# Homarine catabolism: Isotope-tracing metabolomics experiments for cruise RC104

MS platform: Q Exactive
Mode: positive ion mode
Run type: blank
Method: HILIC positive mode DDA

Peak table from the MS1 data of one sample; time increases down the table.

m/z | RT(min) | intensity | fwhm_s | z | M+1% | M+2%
497.9177 | 23.06 | 1.1e4 | 84 | - | - | -
315.9984 | 23.06 | 1.0e4 | 60 | - | - | -
241.0098 | 23.06 | 7.0e3 | 13 | - | - | -
117.0054 | 23.06 | 6.7e3 | 20 | - | - | -
437.9961 | 23.08 | 2.5e4 | 54 | - | - | -
142.0475 | 23.08 | 2.3e4 | 11 | - | - | -
558.9171 | 23.08 | 1.3e4 | 41 | - | - | -
245.0196 | 23.08 | 9.6e3 | 90 | - | - | -
223.0207 | 23.08 | 8.7e3 | 17 | - | - | -
316.9949 | 23.08 | 6.1e3 | 19 | - | - | -
270.0108 | 23.11 | 2.2e4 | 79 | - | - | -
412.9470 | 23.11 | 1.8e4 | 45 | - | - | -
122.6879 | 23.11 | 1.5e4 | 21 | - | - | -
123.3943 | 23.11 | 1.4e4 | 14 | - | - | -
368.9573 | 23.11 | 1.3e4 | 29 | - | - | -
512.8944 | 23.11 | 1.2e4 | 128 | - | - | -
254.9986 | 23.11 | 1.1e4 | 48 | - | - | -
127.0866 | 23.11 | 1.0e4 | 14 | - | - | -
324.9676 | 23.11 | 9.6e3 | 13 | - | - | -
147.0076 | 23.11 | 7.8e3 | 24 | - | - | -
123.6734 | 23.11 | 5.9e3 | 15 | - | - | -
229.9496 | 23.13 | 1.2e4 | 38 | - | - | -
133.0971 | 23.13 | 1.1e4 | 25 | - | - | -
91.0547 | 23.13 | 7.5e3 | 21 | - | - | -
91.0295 | 23.13 | 7.5e3 | 10 | - | - | -
253.9520 | 23.15 | 1.4e4 | 20 | - | - | -
319.1141 | 23.15 | 1.3e4 | 65 | - | - | -
224.0547 | 23.15 | 1.1e4 | 18 | - | - | -
273.9393 | 23.15 | 1.0e4 | 45 | - | - | -
544.9372 | 23.15 | 9.2e3 | 33 | - | - | -
200.0048 | 23.15 | 7.9e3 | 14 | - | - | -
105.0742 | 23.15 | 6.9e3 | 10 | - | - | -
271.0077 | 23.18 | 2.7e4 | 78 | - | - | -
104.0494 | 23.18 | 1.4e4 | 31 | - | - | -
223.0500 | 23.18 | 1.2e4 | 51 | - | - | -
543.9406 | 23.18 | 1.2e4 | 30 | - | - | -
89.0602 | 23.18 | 1.1e4 | 41 | - | - | -
123.1121 | 23.18 | 1.1e4 | 32 | - | - | -
74.0327 | 23.18 | 8.5e3 | 7 | - | - | -
137.0559 | 23.18 | 8.4e3 | 47 | - | - | -
433.9212 | 23.18 | 7.5e3 | 17 | - | - | -
524.8962 | 23.18 | 7.1e3 | 8 | - | - | -
138.0273 | 23.20 | 2.2e4 | 66 | - | - | -
542.9394 | 23.20 | 1.5e4 | 41 | - | - | -
498.9498 | 23.20 | 1.4e4 | 63 | - | - | -
439.9936 | 23.20 | 1.3e4 | 51 | - | - | -
185.0575 | 23.20 | 1.2e4 | 42 | - | - | -
153.0327 | 23.20 | 1.0e4 | 24 | - | - | -
642.8865 | 23.20 | 1.0e4 | 34 | - | - | -
274.9977 | 23.20 | 9.8e3 | 73 | - | - | -
255.9621 | 23.20 | 9.4e3 | 26 | - | - | -
287.9509 | 23.20 | 9.1e3 | 8 | - | - | -
181.9942 | 23.20 | 8.4e3 | 41 | - | - | -
470.9376 | 23.20 | 7.8e3 | 28 | - | - | -
228.1049 | 23.20 | 6.0e3 | 9 | - | - | -
347.9389 | 23.23 | 8.4e3 | 15 | - | - | -
525.8928 | 23.23 | 7.2e3 | 24 | - | - | -
223.0578 | 23.23 | 6.5e3 | 13 | - | - | -
329.9638 | 23.24 | 1.4e4 | 98 | - | - | -
647.8831 | 23.24 | 1.2e4 | 77 | - | - | -
225.9838 | 23.24 | 1.1e4 | 54 | - | - | -
375.1155 | 23.24 | 9.0e3 | 10 | - | - | -
519.8880 | 23.24 | 8.2e3 | 24 | - | - | -
133.9665 | 23.24 | 8.2e3 | 8 | - | - | -
215.0187 | 23.24 | 7.6e3 | 15 | - | - | -
196.9749 | 23.24 | 7.4e3 | 17 | - | - | -
496.9169 | 23.27 | 2.6e4 | 53 | - | - | -
159.0302 | 23.27 | 2.3e4 | 40 | - | - | -
397.9705 | 23.27 | 2.0e4 | 38 | - | - | -
438.9973 | 23.27 | 1.0e4 | 37 | - | - | -
468.9045 | 23.27 | 8.4e3 | 31 | - | - | -
664.8623 | 23.27 | 7.7e3 | 10 | - | - | -
503.9105 | 23.29 | 1.4e4 | 48 | - | - | -
286.9852 | 23.29 | 1.3e4 | 76 | - | - | -
123.0150 | 23.29 | 1.3e4 | 43 | - | - | -
329.9786 | 23.29 | 1.2e4 | 31 | - | - | -
240.0139 | 23.29 | 1.1e4 | 70 | - | - | -
199.9959 | 23.29 | 8.9e3 | 177 | - | - | -
148.9433 | 23.29 | 8.3e3 | 11 | - | - | -
473.9007 | 23.29 | 8.2e3 | 19 | - | - | -
260.9970 | 23.29 | 7.8e3 | 38 | - | - | -
112.0759 | 23.29 | 6.3e3 | 27 | - | - | -
88.1125 | 23.29 | 6.2e3 | 10 | - | - | -
269.9736 | 23.29 | 6.0e3 | 15 | - | - | -
414.9800 | 23.32 | 2.6e4 | 63 | - | - | -
185.0258 | 23.32 | 1.8e4 | 37 | - | - | -
92.5415 | 23.32 | 8.8e3 | 11 | - | - | -
518.8914 | 23.32 | 8.3e3 | 6 | - | - | -
359.1380 | 23.32 | 6.3e3 | 8 | - | - | -
186.0358 | 23.34 | 2.1e4 | 45 | - | - | -
663.8606 | 23.34 | 1.3e4 | 32 | - | - | -
312.0159 | 23.34 | 1.2e4 | 39 | - | - | -
127.0172 | 23.34 | 1.2e4 | 67 | - | - | -
416.9776 | 23.34 | 1.2e4 | 38 | - | - | -
453.9736 | 23.34 | 1.1e4 | 32 | - | - | -
285.9741 | 23.34 | 9.5e3 | 13 | - | - | -
74.0329 | 23.34 | 9.3e3 | 27 | - | - | -
339.2638 | 23.34 | 8.9e3 | 12 | - | - | -
201.0299 | 23.36 | 1.5e4 | 106 | - | - | -
170.0963 | 23.36 | 8.3e3 | 15 | - | - | -
